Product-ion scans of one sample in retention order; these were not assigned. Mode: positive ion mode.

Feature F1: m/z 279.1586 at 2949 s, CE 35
(204.8515,100);(149.0205,28);(261.1415,13);(221.1172,9);(234.9688,6)
(251.0888,6);(200.9477,5);(223.0373,4);(166.9694,4);(233.0167,4)
(203.1766,3);(237.0429,3);(174.9928,2);(191.0505,2);(123.0884,2)
(219.9893,1);(263.0897,1);(219.1029,1);(145.0280,1);(198.8073,1)
(277.3067,1);(245.0305,1)

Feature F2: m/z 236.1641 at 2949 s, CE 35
(166.0963,100);(150.9797,9);(221.1199,3);(180.0993,2)

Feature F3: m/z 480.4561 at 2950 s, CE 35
(462.6938,100);(435.0370,38);(358.7487,22);(434.0405,21);(421.2246,20)
(223.1477,18);(180.0331,14);(241.9941,14);(417.3884,12);(439.7498,12)
(457.0784,12);(460.9591,12);(179.1082,11);(416.7477,9);(364.1946,8)
(388.3467,8);(314.3317,8);(346.8897,8);(293.3029,8);(185.2124,7)
(404.7334,7);(418.1108,6)

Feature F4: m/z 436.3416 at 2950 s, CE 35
(391.0415,100);(390.4373,15);(373.2434,6);(148.8451,6);(400.3655,4)
(404.8350,3);(417.8502,3);(199.1855,3);(321.1499,2);(365.2480,2)
(391.6926,2);(333.6515,2);(401.0570,2);(195.2001,2);(150.9328,2)
(418.5095,2);(395.3513,2);(378.4165,2);(265.1035,2);(268.9362,1)
(388.1065,1);(427.0400,1)

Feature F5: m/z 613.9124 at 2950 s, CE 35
(550.3391,100);(577.7247,53);(355.9302,52);(553.6606,48);(568.0693,34)
(467.1790,33);(299.3622,31);(595.3423,27);(312.1648,22);(281.3388,18)

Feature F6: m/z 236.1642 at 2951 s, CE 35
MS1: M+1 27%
(166.0126,100);(150.9677,8);(221.1945,3);(180.0013,1)

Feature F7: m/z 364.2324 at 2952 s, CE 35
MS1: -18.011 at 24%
(346.0527,100);(122.9238,40);(169.1901,33);(115.0342,28);(251.0400,25)
(266.8654,21);(346.9943,19);(329.2210,19);(319.0067,17);(336.2149,16)
(300.8797,13);(212.7592,12);(203.2555,12);(201.0887,11);(141.1848,10)
(287.3239,10);(357.4238,9);(163.1185,9);(151.9357,8);(150.9482,8)
(322.9246,8);(301.7225,8)

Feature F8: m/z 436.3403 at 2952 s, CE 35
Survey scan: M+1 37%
(391.0371,100);(418.9109,7);(418.0609,7);(377.1252,4);(401.0877,4)
(149.0857,4);(373.0815,4);(197.2217,3);(379.4632,2);(183.1013,2)
(161.1435,2);(383.0600,2);(138.8342,2);(355.4074,2);(207.2599,2)
(256.9257,2);(324.9691,2);(356.0210,1);(362.4002,1);(393.8873,1)
(395.0518,1);(283.0084,1)

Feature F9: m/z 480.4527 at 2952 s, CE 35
(461.9274,100);(444.1537,51);(463.2008,51);(399.0049,42);(393.3346,31)
(418.3263,29);(453.0683,27);(423.3413,24);(392.4528,21);(435.8807,21)
(195.1230,18);(351.1794,16);(366.9718,14);(313.0377,13);(445.1446,10)
(441.9932,9);(157.9227,9);(185.1478,8);(362.7104,7);(381.1537,7)
(434.0324,7);(435.1134,7)

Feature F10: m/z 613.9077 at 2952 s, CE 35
(571.0468,100);(595.3231,55);(266.1555,46);(533.3854,45);(529.3821,44)
(361.0358,39);(576.2820,31);(442.2570,28);(515.4153,28);(596.5093,28)
(526.2505,26);(469.0548,24);(414.1189,20)

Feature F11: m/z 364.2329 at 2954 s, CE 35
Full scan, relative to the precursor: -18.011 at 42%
(346.1314,100);(122.9760,71);(251.0285,57);(300.8933,47);(169.0745,38)
(138.8554,32);(323.1964,19);(154.9197,18);(115.1314,17);(167.2003,15)
(320.8457,15);(165.0999,14);(305.0370,14);(186.9052,14);(335.9681,14)
(332.8350,14);(124.9121,13);(273.0764,12);(267.2806,12);(318.2270,12)
(225.2162,12);(267.9081,12)

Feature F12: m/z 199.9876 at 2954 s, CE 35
(158.8361,100);(182.1411,4);(84.0728,3);(83.0025,3);(122.0252,3)
(97.9614,3);(183.1087,2);(97.0048,2);(94.0439,2);(100.0363,2)
(68.9296,2);(95.9875,1);(112.1495,1);(69.9861,1);(154.0925,1)
(95.0154,1);(121.1066,1);(71.9577,1);(80.9507,1);(181.0476,1)
(176.8775,1);(73.0324,1)

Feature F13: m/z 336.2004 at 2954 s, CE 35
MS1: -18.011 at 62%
(169.0554,100);(251.1705,97);(123.0329,76);(291.0894,49);(273.0135,40)
(290.3011,28);(297.9774,26);(301.0206,24);(300.1651,23);(327.3724,22)
(114.8990,21);(142.9387,21);(316.9886,18);(315.9571,17);(223.2347,14)
(140.8820,14);(96.9426,13);(218.9940,12);(156.1536,12);(275.9676,12)
(227.1652,12);(201.1335,11)

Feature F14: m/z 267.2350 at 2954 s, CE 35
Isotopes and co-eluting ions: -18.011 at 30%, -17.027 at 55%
(249.0867,100);(209.0639,49);(211.0160,36);(234.8098,31);(249.9608,28)
(225.8415,18);(179.0303,14);(250.8997,14);(231.0474,14);(123.0211,13)
(207.2475,12);(94.9589,11);(251.9173,10);(168.9961,9);(165.1894,9)
(99.0077,8);(155.1030,7);(185.0956,7);(221.0800,7);(183.2164,7)
(134.9998,6);(195.1289,6)

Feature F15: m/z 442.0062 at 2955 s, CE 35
(424.1663,100);(368.0015,71);(396.1972,67);(399.7942,38);(242.0789,34)
(283.0508,26);(253.1158,25);(368.8078,22);(328.3661,22);(367.0061,20)
(423.3075,20);(295.1152,19);(418.8320,18);(376.9994,18);(254.9876,16)
(343.0502,15);(404.4094,15);(353.4131,14);(213.2664,14);(296.7827,14)
(383.3655,14);(420.2362,14)

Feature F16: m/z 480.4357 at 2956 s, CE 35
(462.3876,100);(463.2085,79);(444.8013,36);(409.7713,21);(297.0869,19)
(436.9705,19);(165.0486,17);(429.0525,17);(174.9843,16);(195.1583,15)
(426.9484,15);(443.9716,15);(421.0066,14);(267.1012,12);(307.8388,12)
(385.1075,12);(348.9335,10);(371.0385,10);(381.6726,8);(367.2956,8)
(449.9506,7);(416.8223,7)

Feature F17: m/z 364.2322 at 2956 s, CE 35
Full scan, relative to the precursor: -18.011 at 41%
(346.1032,100);(169.1248,90);(123.0016,78);(251.1500,51);(301.1064,46)
(114.8614,37);(346.9424,34);(124.9663,31);(345.0491,24);(233.2943,22)
(318.0248,21);(318.8712,16);(120.8616,15);(203.2592,14);(183.1512,13)
(336.2054,12);(297.3371,11);(173.1421,10);(242.8675,10);(286.8881,9)
(290.0311,9);(178.8989,8)

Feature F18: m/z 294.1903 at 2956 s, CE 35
(249.1117,100);(276.9078,34);(276.1425,14);(230.8596,5);(100.9384,4)
(253.9825,3);(259.0591,2);(123.1391,2);(258.2074,2);(235.1788,2)
(87.8979,2);(121.1182,2);(219.9309,1);(234.2822,1);(238.0062,1)
(131.1534,1);(138.0879,1)

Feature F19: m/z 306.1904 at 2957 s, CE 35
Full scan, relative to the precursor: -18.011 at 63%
(289.0420,100);(288.1255,91);(242.9559,50);(265.0215,41);(260.0224,21)
(270.9037,21);(261.0526,14);(100.8813,14);(224.9838,7);(192.1069,7)
(151.0804,7);(149.0890,7);(246.1696,6);(200.9233,6);(186.9999,6)
(196.1622,6);(168.9905,6);(278.1449,6);(266.0391,5);(124.9899,5)
(165.0091,5);(111.0161,4)

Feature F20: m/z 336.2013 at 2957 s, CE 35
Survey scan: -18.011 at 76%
(319.0839,100);(318.1466,91);(251.0324,56);(169.0330,49);(123.1007,45)
(300.9641,37);(290.7932,31);(114.9025,23);(272.9638,22);(294.7828,17)
(261.0893,12);(283.1938,12);(200.9229,11);(276.0757,9);(211.0153,9)
(300.2510,8);(137.1065,7);(315.1331,7);(154.1600,7);(276.9071,5)
(123.9366,5);(138.9212,5)

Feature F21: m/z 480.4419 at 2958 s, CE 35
(462.3102,100);(463.2658,78);(258.7381,63);(434.9074,51);(202.1776,46)
(423.4318,40);(461.6538,39);(434.1606,35);(444.1786,30);(438.8521,25)
(405.8895,25);(398.7190,23);(448.5415,23);(220.2433,20);(281.1926,18)
(421.3058,18);(323.1920,17);(424.8166,14);(418.8985,14);(362.2285,13)
(379.1707,13);(383.2686,12)

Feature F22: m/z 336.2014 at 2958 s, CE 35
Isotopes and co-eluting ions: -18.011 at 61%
(318.9928,100);(318.0670,83);(123.0709,74);(251.2458,49);(291.0685,44)
(115.0055,40);(169.0482,38);(287.2184,36);(295.0228,23);(301.3118,21)
(96.8560,17);(100.9618,13);(262.0095,13);(273.0630,12);(141.0668,12)
(235.9577,10);(215.1139,9);(186.9169,9);(172.1085,9);(249.0914,9)
(177.1716,8);(278.2792,8)

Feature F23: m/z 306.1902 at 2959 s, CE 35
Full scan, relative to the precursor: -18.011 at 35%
(288.8887,100);(288.1258,99);(271.0481,81);(264.9967,41);(260.0370,36)
(243.0432,33);(261.1026,16);(138.0077,14);(277.9030,11);(186.9693,10)
(96.9511,8);(241.7281,6);(168.9533,6);(100.9287,6);(274.9423,6)
(276.1844,6);(282.7987,6);(150.1848,5);(115.0331,5);(138.9266,5)
(257.1155,4);(261.8413,4)

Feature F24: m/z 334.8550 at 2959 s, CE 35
(317.1705,100);(271.1224,79);(288.8639,63);(299.0463,25);(165.0934,25)
(277.1655,21);(274.0687,18);(136.9897,16);(284.8057,15);(166.0833,15)
(196.8866,14);(150.9343,13);(123.0525,11);(207.2160,11);(253.0702,10)
(292.1181,9);(272.0078,8);(215.1475,7);(215.9517,7);(298.1461,7)
(192.9673,6);(112.9035,6)

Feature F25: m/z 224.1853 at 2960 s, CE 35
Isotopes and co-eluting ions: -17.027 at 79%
(182.9194,100);(207.1412,93);(208.1066,21);(200.9072,7);(177.9702,5)
(164.7990,2);(192.9681,1);(180.0315,1);(172.1227,1);(196.0994,1)
(153.9654,1)

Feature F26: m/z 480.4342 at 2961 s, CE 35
(462.3003,100);(463.3123,70);(279.1897,52);(373.0902,24);(399.4132,24)
(158.8963,21);(371.3406,19);(375.2945,18);(363.2628,18);(341.1370,17)
(440.0305,16);(451.3655,16);(246.9876,16);(425.3172,15);(433.9944,15)
(456.0492,14);(139.0258,14);(435.3876,13);(423.3529,12);(340.1247,12)
(204.7967,11);(368.4344,10)

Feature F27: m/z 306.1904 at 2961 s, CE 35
(288.0977,100);(289.1059,65);(264.9606,48);(243.0154,40);(271.1036,38)
(260.1383,35);(270.1025,15);(257.1050,12);(169.0870,10);(247.2640,9)
(157.0768,9);(186.9025,9);(167.1022,8);(283.0411,7);(169.9978,6)
(253.1561,6);(229.1395,5);(246.1418,5);(203.1110,4);(243.9793,4)
(261.0030,4);(225.1067,4)

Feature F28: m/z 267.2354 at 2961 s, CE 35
(249.0393,100);(234.8498,42);(209.0895,37);(231.0988,34);(250.1818,25)
(210.9092,21);(123.0488,18);(109.0945,17);(94.9823,15);(225.1810,15)
(221.0405,14);(251.0774,13);(151.1017,10);(169.1268,10);(179.2033,8)
(97.0871,8);(225.9690,8);(238.9699,7);(193.1672,7);(154.9431,7)
(251.9379,6);(237.2453,6)

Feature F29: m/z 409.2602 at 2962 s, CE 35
(391.3662,100);(351.1756,60);(373.0340,25);(362.8022,24);(367.9723,20)
(132.8401,16);(349.7485,15);(370.3180,15);(392.3548,14);(237.0077,11)
(381.0480,11);(348.9197,11);(309.0516,10);(393.0177,10);(385.8239,8)
(363.4055,8);(251.0760,7);(233.1439,6);(254.9243,6);(307.3758,6)
(153.9144,6);(295.2719,5)

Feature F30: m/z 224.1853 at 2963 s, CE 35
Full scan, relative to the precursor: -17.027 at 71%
(207.0335,100);(182.8781,79);(208.0142,15);(177.9646,3);(201.0362,2)
(188.1631,2);(165.0146,1);(180.0320,1);(209.9532,1);(153.8792,1)

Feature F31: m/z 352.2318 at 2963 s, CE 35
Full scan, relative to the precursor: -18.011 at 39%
(334.2136,100);(288.7130,48);(123.0693,20);(131.0984,14);(254.9341,14)
(295.1961,11);(139.0147,10);(100.9614,9);(171.0145,9);(311.0042,9)
(316.2457,9);(113.0153,9);(129.1312,8);(335.0446,8);(178.9943,7)
(136.9297,6);(324.0917,6);(317.2570,6);(260.3254,5);(263.1924,5)
(111.1026,4);(208.1731,4)

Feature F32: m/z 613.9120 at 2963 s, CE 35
(515.1341,100);(587.5400,69);(605.0431,66);(357.1795,39);(538.1813,37)
(577.4101,33);(524.1885,32);(578.0327,32);(568.5613,23);(397.3843,22)
(486.6876,20);(358.0555,20);(595.2275,19)

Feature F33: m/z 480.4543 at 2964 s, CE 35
(462.4592,100);(395.2466,62);(194.9255,39);(439.2152,25);(437.7949,25)
(423.2472,22);(445.2848,21);(426.2160,21);(381.8772,20);(433.2370,20)
(273.1440,20);(252.9275,17);(168.8751,16);(375.9782,15);(379.3987,15)
(326.2751,14);(269.0193,13);(398.0841,13);(383.3260,12);(435.1712,12)
(401.0208,11);(216.8320,10)

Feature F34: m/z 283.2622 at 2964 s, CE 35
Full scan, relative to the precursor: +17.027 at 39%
(265.2823,100);(247.1845,43);(94.9784,19);(109.0318,17);(135.0735,17)
(266.7492,15);(149.0583,14);(176.9786,12);(121.0700,11);(241.2508,10)
(123.0388,10);(111.1104,8);(205.1084,7);(165.0987,7);(239.1287,7)
(162.9466,6);(225.0131,6);(185.1487,6);(139.0705,5);(221.2529,5)
(237.2590,5);(133.0596,5)

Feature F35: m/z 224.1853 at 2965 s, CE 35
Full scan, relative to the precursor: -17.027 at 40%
(207.0580,100);(182.8996,89);(208.1148,18);(200.9531,7);(165.1399,3)
(177.9534,3);(154.1373,3);(209.9033,2);(180.0222,1)

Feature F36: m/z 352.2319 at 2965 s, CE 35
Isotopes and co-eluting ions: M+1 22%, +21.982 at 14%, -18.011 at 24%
(334.1492,100);(289.0067,38);(335.2034,25);(123.0629,21);(311.1213,15)
(278.2416,12);(177.0940,11);(254.7551,11);(293.2282,10);(112.9274,9)
(250.1519,9);(175.0212,8);(111.1091,8);(307.2154,8);(121.0323,7)
(234.2078,7);(306.3011,7);(183.2000,7);(131.0797,6);(115.0190,6)
(271.2632,6);(197.9944,6)

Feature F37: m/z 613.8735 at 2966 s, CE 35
(427.0492,100);(572.8042,92);(570.7398,65);(455.2199,43);(595.1436,41)
(575.7294,36);(500.1373,33);(297.7791,30);(469.1210,30);(526.9470,29)
(456.9683,26);(577.0627,25);(597.1298,25)

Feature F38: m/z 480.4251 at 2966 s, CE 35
(462.0607,100);(463.1992,60);(439.0973,34);(365.0947,31);(415.0390,31)
(453.2701,28);(258.0916,24);(444.5122,21);(445.4049,21);(433.0945,17)
(417.0494,16);(285.0229,15);(197.0681,15);(216.9937,15);(288.3052,14)
(433.9668,13);(162.9789,13);(153.0905,13);(378.1093,11);(345.3660,11)
(266.9715,11);(409.3164,10)

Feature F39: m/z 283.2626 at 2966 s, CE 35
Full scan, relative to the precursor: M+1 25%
(265.1995,100);(247.2617,29);(135.1729,16);(94.9840,15);(149.1101,14)
(121.0751,12);(108.9484,11);(241.1503,9);(222.9909,8);(225.1720,7)
(177.2140,7);(213.0408,6);(107.0087,6);(97.1192,5);(122.9798,5)
(142.9500,5);(151.1493,4);(227.1867,4);(251.2265,4);(241.8684,4)
(155.1812,4);(237.0331,4)

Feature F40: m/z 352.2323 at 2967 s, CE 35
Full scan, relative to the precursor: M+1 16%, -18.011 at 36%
(334.1840,100);(288.8341,77);(287.8905,17);(254.8317,17);(264.0540,15)
(123.1642,13);(113.0087,10);(278.2779,9);(196.1329,8);(307.1940,7)
(214.7937,7);(130.9146,7);(291.3617,7);(114.9527,6);(264.9750,6)
(337.1067,6);(181.8942,5);(198.8469,5);(263.0293,5);(280.0557,4)
(231.2015,4);(254.1935,4)

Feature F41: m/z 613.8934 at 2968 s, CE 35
(317.2863,100);(596.7274,86);(357.1873,62);(591.4683,56);(494.7403,51)
(477.5312,51);(595.5396,47);(453.5327,43);(401.2246,41);(459.3270,34)
(352.2946,31);(412.1829,29);(485.3636,27);(313.2513,24);(578.5103,24)
(505.3355,17)

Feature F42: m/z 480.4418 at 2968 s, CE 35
(434.2691,100);(367.7683,86);(418.7777,65);(463.3597,65);(379.2592,63)
(462.2857,63);(361.9228,55);(420.1673,48);(338.4200,47);(324.8681,46)
(444.3734,44);(438.9798,42);(204.9037,41);(236.1014,37);(146.9463,30)
(360.3234,29);(453.0348,28);(448.9285,27);(195.2032,26);(389.0117,26)
(150.8903,25);(246.9313,25)

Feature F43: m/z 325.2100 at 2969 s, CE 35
(269.1888,100);(268.2037,48);(307.0984,8);(278.8527,4);(213.1047,3)
(283.1946,3);(251.1502,2);(211.8382,2);(305.0552,1)

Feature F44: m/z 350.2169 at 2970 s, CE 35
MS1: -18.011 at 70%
(332.2481,100);(333.2785,66);(286.8713,55);(304.8970,40);(314.9832,37)
(297.0317,26);(322.3855,21);(150.9801,19);(123.0268,19);(168.9239,17)
(314.0621,16);(251.1466,11);(289.3574,10);(293.2622,10);(172.8303,10)
(111.1427,8);(272.8152,8);(247.1639,8);(309.0422,7);(245.0318,7)
(315.7620,7);(305.8213,6)

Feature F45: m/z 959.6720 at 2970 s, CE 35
(872.1026,100);(941.3176,30)

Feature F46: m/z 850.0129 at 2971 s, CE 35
(661.0043,100);(727.9255,79);(827.9969,60);(733.6506,57);(820.8903,55)
(704.4913,34);(827.3193,18)

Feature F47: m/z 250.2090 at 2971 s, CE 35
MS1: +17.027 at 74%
(173.9745,100);(208.8693,72);(232.0752,70);(172.9833,39);(114.9953,25)
(115.8680,23);(135.8217,20);(226.7804,18);(232.9519,17);(234.0024,17)
(162.0220,15);(194.0369,12);(175.9365,12);(117.0123,10);(180.0948,10)
(207.2133,9);(204.1647,9);(191.1317,8);(118.0472,8);(170.0693,5)
(192.1590,4);(190.1002,4)

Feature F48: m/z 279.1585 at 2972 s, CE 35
(204.7808,100);(148.9737,22);(261.1476,19);(221.1882,6);(237.1510,4)
(167.0496,3);(262.2167,3);(235.1593,2);(233.1799,2);(187.1451,2)
(223.1030,2);(209.0427,2);(237.9867,2);(251.0572,2);(201.1894,2)
(192.9186,2);(135.0567,2);(184.7756,1);(94.8613,1)

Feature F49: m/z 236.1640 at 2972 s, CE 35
(166.0559,100);(151.0278,9);(221.1458,3);(180.0287,2)

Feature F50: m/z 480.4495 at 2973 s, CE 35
(462.2597,100);(463.1848,86);(390.3948,62);(382.7163,34);(444.9589,34)
(452.5125,24);(461.3620,22);(283.2401,22);(471.2125,20);(417.1039,20)
(194.9824,19);(468.4588,18);(375.2756,18);(261.1472,17);(306.0340,16)
(367.2033,16);(138.8235,16);(340.7195,14);(358.6673,14);(151.1751,13)
(169.2179,13);(454.1068,12)

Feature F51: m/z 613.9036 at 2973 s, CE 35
(509.4456,100);(452.1782,84);(353.1406,70);(595.2977,54);(424.9415,40)
(569.4005,36);(567.9125,36);(352.3259,32);(523.4351,28);(551.4872,25)
(538.8748,25);(605.2657,23);(374.8559,12)

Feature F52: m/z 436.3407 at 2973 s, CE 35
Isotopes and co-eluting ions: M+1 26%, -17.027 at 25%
(391.1646,100);(418.1345,9);(149.1330,7);(419.2756,5);(428.0867,3)
(312.9039,3);(267.0711,3);(413.7644,3);(279.0639,3);(239.1942,2)
(425.2911,2);(372.9926,2);(256.8603,2);(134.1455,2);(350.8228,2)
(293.0761,2);(184.8966,2);(393.1312,1);(403.9679,1);(140.9078,1)
(352.0988,1);(379.4360,1)

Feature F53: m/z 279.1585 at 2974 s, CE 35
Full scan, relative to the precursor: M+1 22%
(204.8103,100);(148.9941,22);(261.2316,10);(167.0111,6);(221.1728,5)
(232.9487,5);(243.2146,2);(197.1108,2);(263.1837,2);(235.1071,2)
(201.1620,2);(251.2564,2);(223.1709,2);(206.9205,1);(109.0514,1)
(209.0985,1);(145.0379,1);(195.2386,1);(155.0096,1);(177.1254,1)

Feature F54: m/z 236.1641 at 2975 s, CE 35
(166.0409,100);(151.0537,10);(221.2516,3)

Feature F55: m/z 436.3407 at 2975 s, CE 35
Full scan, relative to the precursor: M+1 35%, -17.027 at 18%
(391.0552,100);(418.2108,10);(373.3637,5);(355.2946,5);(167.0208,3)
(149.0515,3);(419.2124,3);(316.1147,2);(277.9718,2);(339.1043,2)
(408.8279,2);(169.0229,2);(211.1054,2);(376.4488,2);(278.9296,2)
(172.9647,1);(307.3128,1);(383.4617,1);(311.2181,1);(215.9675,1)
(138.8217,1);(218.9225,1)

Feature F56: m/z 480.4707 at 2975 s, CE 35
(462.7788,100);(423.4014,76);(365.3499,52);(452.1926,52);(397.0531,49)
(195.0760,49);(444.9104,48);(255.1307,43);(328.2877,34);(440.3000,29)
(343.0817,27);(421.1571,26);(269.8840,24);(137.1202,22);(439.0920,21)
(168.9013,20);(458.9233,18);(266.2235,18);(313.8536,17);(266.8304,16)
(311.3171,15);(380.7520,14)

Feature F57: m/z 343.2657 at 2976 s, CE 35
(325.2151,100);(307.2755,4);(296.9948,2);(255.0723,2);(158.8382,2)
(269.0825,1);(228.9304,1);(173.1231,1);(284.9209,1);(299.1892,1)

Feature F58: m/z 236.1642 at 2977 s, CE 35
(165.9847,100);(151.0615,9);(221.1041,2);(180.1022,2)

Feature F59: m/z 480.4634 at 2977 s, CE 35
(463.1472,100);(299.2134,97);(461.9547,77);(378.1981,74);(287.1694,74)
(366.6581,73);(421.3740,70);(438.2546,66);(445.1032,57);(415.0763,56)
(417.4694,49);(240.9534,44);(454.8520,43);(365.9223,41);(145.0363,38)
(280.8293,37);(422.1942,35);(393.0573,34);(213.0860,33);(307.1064,33)
(338.1425,32);(198.8749,31)

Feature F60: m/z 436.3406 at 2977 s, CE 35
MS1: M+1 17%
(391.0319,100);(418.2857,10);(148.9647,5);(354.6961,3);(401.1143,3)
(427.2204,3);(307.9286,3);(218.8581,2);(153.1673,2);(416.2142,2)
(183.1718,2);(400.3152,1);(376.3142,1);(267.0709,1);(266.0130,1)
(373.0506,1);(382.0523,1);(284.1662,1)

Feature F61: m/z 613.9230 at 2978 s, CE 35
(596.2587,100);(573.2154,98);(259.0276,59);(595.6182,52);(471.0759,47)
(542.1353,47);(484.4526,46);(418.4121,42);(593.7275,38);(455.1970,34)
(549.4983,33);(522.3420,30);(568.2330,30);(578.3199,26);(541.3494,25)
(533.1086,23);(174.9167,23);(411.9023,21)

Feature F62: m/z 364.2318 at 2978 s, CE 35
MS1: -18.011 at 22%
(347.0734,100);(346.2100,100);(123.1400,79);(251.1876,75);(169.0622,55)
(114.9498,36);(318.3862,33);(232.9146,28);(204.0860,18);(301.0205,17)
(241.1493,16);(319.1926,16);(209.0205,14);(164.8213,14);(319.8181,13)
(126.8718,12);(124.9296,12);(217.8545,11);(139.0217,11);(216.1685,9)
(308.0558,8);(260.7283,8)

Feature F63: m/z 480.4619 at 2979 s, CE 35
(462.0251,100);(463.2919,57);(439.2371,32);(168.9863,29);(323.3948,20)
(444.1318,20);(437.2256,17);(419.0077,16);(379.4282,15);(151.0227,14)
(436.1302,14);(189.0471,13);(225.1725,11);(392.1411,11);(438.4234,10)
(371.3932,9);(393.2025,9);(176.9093,8);(423.3867,7);(202.8487,7)
(223.1573,7);(435.4779,6)

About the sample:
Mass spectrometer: LTQ-FT (Thermo Fisher Scientific)
Sample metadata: blank or medium control
Data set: LC-MS analysis of parsley
